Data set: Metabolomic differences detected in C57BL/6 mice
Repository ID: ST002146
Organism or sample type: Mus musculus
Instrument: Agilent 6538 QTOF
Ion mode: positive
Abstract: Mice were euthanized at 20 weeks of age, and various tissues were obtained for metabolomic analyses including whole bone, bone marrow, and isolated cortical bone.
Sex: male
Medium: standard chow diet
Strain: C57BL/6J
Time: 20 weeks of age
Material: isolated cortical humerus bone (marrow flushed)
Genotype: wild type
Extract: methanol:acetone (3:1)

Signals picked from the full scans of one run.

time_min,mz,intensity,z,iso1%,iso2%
5.00,442.295,1.2e4,1,21,-
5.00,598.212,1.1e4,1,26,-
5.00,128.140,1.1e4,-,-,-
5.00,383.031,9.3e3,-,-,-
5.02,214.003,3.6e4,1,7,-
5.02,229.976,1.9e4,1,11,9
5.02,137.106,1.3e4,-,-,-
5.04,123.088,1.9e5,-,-,-
5.04,152.115,1.3e4,-,-,-
5.06,473.140,3.0e4,1,22,-
5.06,357.209,2.9e4,-,-,-
5.06,164.024,2.6e4,-,-,-
5.06,179.997,1.5e4,-,-,-
5.09,124.082,1.3e6,1,8,-
5.09,138.097,9.8e4,-,-,-
5.11,833.464,4.3e4,1,40,12
5.11,436.209,2.0e4,2,44,-
5.11,139.104,9.7e3,-,-,-
5.13,428.227,7.0e4,2,43,-
5.13,849.434,1.8e4,1,48,21
5.13,150.012,1.8e4,-,-,-
5.20,451.160,2.9e4,-,-,-
5.22,116.069,7.8e4,1,7,-
5.22,836.529,2.2e4,1,58,-
5.25,160.031,2.1e4,-,-,-
5.27,812.533,9.6e3,1,56,-
5.34,135.923,1.6e4,-,-,-
5.36,450.237,7.2e4,2,46,-
5.36,877.485,2.7e4,1,43,12
5.36,133.928,2.4e4,-,-,-
5.36,158.114,2.3e4,1,10,-
5.36,458.220,1.7e4,2,35,-
5.38,893.463,1.1e4,1,48,23
5.41,191.038,4.1e4,1,8,-
5.41,120.907,9.9e3,-,-,-
5.43,207.010,1.1e4,1,7,10
5.45,130.048,3.0e4,1,8,-
5.47,144.099,5.2e4,-,-,-
5.47,257.141,2.0e4,-,-,-
5.54,466.326,1.1e4,1,25,-
5.54,464.308,9.7e3,1,41,-
5.56,156.039,2.5e4,-,-,-
5.59,118.082,5.4e5,1,6,-
5.59,140.066,5.1e4,1,6,-
5.59,438.289,3.5e4,1,27,4
5.61,472.247,7.3e4,2,44,-
5.61,921.511,1.7e4,1,47,16
5.61,385.267,1.1e4,1,29,-
5.63,526.282,1.9e5,1,32,13
5.63,570.247,1.1e4,1,35,14
5.65,502.284,4.8e4,1,29,30
5.65,548.264,3.3e4,-,-,-
5.65,524.265,1.0e4,1,30,-
5.65,549.274,9.4e3,1,39,-
5.70,480.300,3.2e4,1,26,-
5.70,478.282,3.0e4,1,24,-
5.72,482.314,5.5e4,1,27,-
5.77,454.283,3.8e4,1,24,4
5.84,494.264,6.4e4,2,47,-
5.84,491.786,1.1e4,2,40,-
5.86,627.526,2.0e4,1,47,20
5.86,909.534,1.5e4,1,55,-
5.86,495.262,1.0e4,-,-,-
5.88,878.557,4.2e4,1,61,-
5.93,855.557,1.6e4,-,-,-
5.95,790.566,2.3e4,1,58,-
5.95,495.123,1.2e4,-,-,-
5.97,834.589,2.5e5,1,48,20
5.97,832.571,1.3e5,1,44,-
5.97,856.574,3.5e4,1,51,30
5.97,852.538,2.5e4,1,52,-
6.00,830.555,2.1e5,1,49,-
6.00,820.573,1.4e4,1,56,-
6.00,818.591,1.1e4,1,45,-
6.02,806.556,1.2e6,1,50,22
6.02,828.542,1.4e5,1,51,-
6.02,810.591,9.9e4,1,47,18
6.02,451.160,9.8e4,-,-,-
6.02,804.542,8.3e4,1,51,-
6.02,473.140,5.7e4,-,-,-
6.02,794.591,3.2e4,1,53,-
6.02,452.158,2.2e4,1,21,-
6.02,886.502,1.5e4,1,49,62
6.02,844.515,1.5e4,1,52,-
6.02,496.215,1.1e4,1,22,-
6.04,782.559,3.3e5,1,47,-
6.04,478.320,3.4e4,1,27,-
6.04,792.582,2.7e4,1,58,-
6.04,524.257,1.6e4,1,28,-
6.04,137.106,9.5e3,-,-,-
6.06,516.277,8.1e4,2,49,-
6.06,768.583,4.5e4,1,47,51
6.06,778.526,1.9e4,1,42,-
6.09,784.574,1.2e5,1,45,-
6.09,786.592,1.1e5,1,47,29
6.09,513.799,1.1e4,-,-,-
6.11,780.546,6.0e4,1,50,-
6.11,772.609,1.4e4,1,36,-
6.13,758.560,3.7e5,1,43,-
6.13,760.572,2.5e5,1,43,-
6.13,756.540,3.9e4,1,49,-
6.13,754.523,1.4e4,-,-,-
6.15,732.542,7.0e4,1,41,-
6.15,744.582,5.4e4,1,43,-
6.15,746.596,3.8e4,1,43,14
6.15,730.529,1.8e4,1,38,-
6.18,734.557,7.7e4,1,41,12
6.20,706.524,2.4e4,1,47,11
6.20,720.580,1.4e4,-,-,-
6.25,570.272,1.1e4,1,32,-
6.25,174.143,1.1e4,-,-,-
6.29,546.279,1.1e4,2,45,-
6.29,535.811,9.7e3,2,58,-
6.31,538.285,4.3e4,1,21,-
6.31,538.794,2.3e4,2,39,-
6.34,526.306,1.0e4,-,-,-
6.52,560.300,6.0e4,2,58,-
6.59,813.673,1.2e4,1,42,27
6.65,126.961,1.1e4,-,-,-
6.68,100.953,4.2e4,-,-,-
6.68,242.126,1.1e4,1,17,-
6.68,286.117,1.0e4,1,21,7
6.70,703.569,3.2e4,1,38,-
6.70,308.096,2.2e4,-,-,-
6.70,183.052,1.1e4,-,-,-
6.72,582.311,4.4e4,2,58,-
6.72,579.838,1.0e4,1,29,-
6.77,278.074,2.2e4,1,15,-
6.77,133.924,2.0e4,-,-,-
6.77,276.094,9.3e3,1,11,-
6.86,131.927,3.3e4,1,6,-
6.86,124.963,2.1e4,-,-,-
6.88,480.338,1.5e4,-,-,-
6.90,362.109,9.4e3,1,20,-
6.93,568.330,8.8e5,1,32,-
6.93,590.311,2.3e5,1,34,11
6.93,570.346,9.5e4,1,22,12
6.93,604.326,3.1e4,2,54,-
6.93,184.070,2.5e4,1,6,-
6.93,303.643,2.4e4,1,17,-
6.93,606.286,2.1e4,1,39,-
6.93,240.095,2.0e4,1,9,-
6.93,311.628,1.9e4,2,44,-
6.93,302.620,1.4e4,-,-,-
6.93,622.249,1.3e4,1,44,-
6.93,658.228,1.1e4,1,38,-
6.93,1135.660,1.0e4,-,-,-
6.93,1157.638,1.0e4,-,-,-
6.95,524.361,2.6e5,1,29,5
6.95,544.330,1.8e5,1,30,-
6.95,546.344,8.5e4,1,28,-
6.95,566.317,4.4e4,1,32,-
6.97,522.348,1.6e5,1,29,-
6.97,281.658,1.1e4,2,34,-
6.99,280.649,9.2e3,2,27,-
7.02,520.331,2.4e5,1,20,-
7.02,104.104,1.2e5,1,6,-
7.02,542.311,6.5e4,1,28,-
7.02,279.642,1.3e4,-,-,-
7.02,510.352,1.0e4,1,34,-
7.04,496.331,9.4e5,1,24,4
7.04,518.318,2.4e5,1,27,-
7.04,267.642,6.1e4,2,29,-
7.04,312.021,5.1e4,-,-,-
7.04,534.291,2.1e4,-,-,-
7.04,1013.641,1.7e4,1,57,-
7.04,148.529,1.6e4,-,-,-
7.04,314.027,1.5e4,-,-,-
7.04,515.306,1.3e4,-,-,-
7.04,239.234,1.2e4,1,19,-
7.04,516.301,1.2e4,-,-,-
7.04,596.257,1.2e4,-,-,-
7.04,991.660,1.1e4,1,62,-
7.04,586.228,9.8e3,-,-,-
7.04,580.281,9.5e3,1,37,-
7.04,275.626,9.3e3,2,36,-
7.06,494.319,3.5e4,1,25,-
7.09,124.086,4.4e5,-,-,-
7.09,510.383,1.2e4,-,-,-
7.09,198.121,9.9e3,1,22,-
7.11,508.366,3.8e4,1,26,-
7.11,468.303,1.8e4,1,23,-
7.11,154.129,1.5e4,-,-,-
7.13,220.100,2.7e4,1,11,-
7.13,626.342,2.2e4,2,54,-
7.15,506.353,1.3e4,1,23,-
7.18,482.353,7.7e4,1,29,-
7.18,504.336,1.8e4,1,28,-
7.20,118.907,1.2e4,-,-,-
7.20,260.650,1.0e4,-,-,-
7.33,648.352,1.2e4,2,71,-
7.54,188.914,1.5e4,-,-,-
7.58,101.948,5.8e4,-,-,-
7.65,214.915,1.1e4,-,-,-
7.70,110.067,4.2e4,1,10,-
7.70,241.125,1.2e4,-,-,-
7.74,109.073,1.7e4,-,-,-
8.02,120.933,9.1e3,-,-,-
8.04,238.997,1.3e4,1,13,-
8.27,124.086,3.3e5,-,-,-
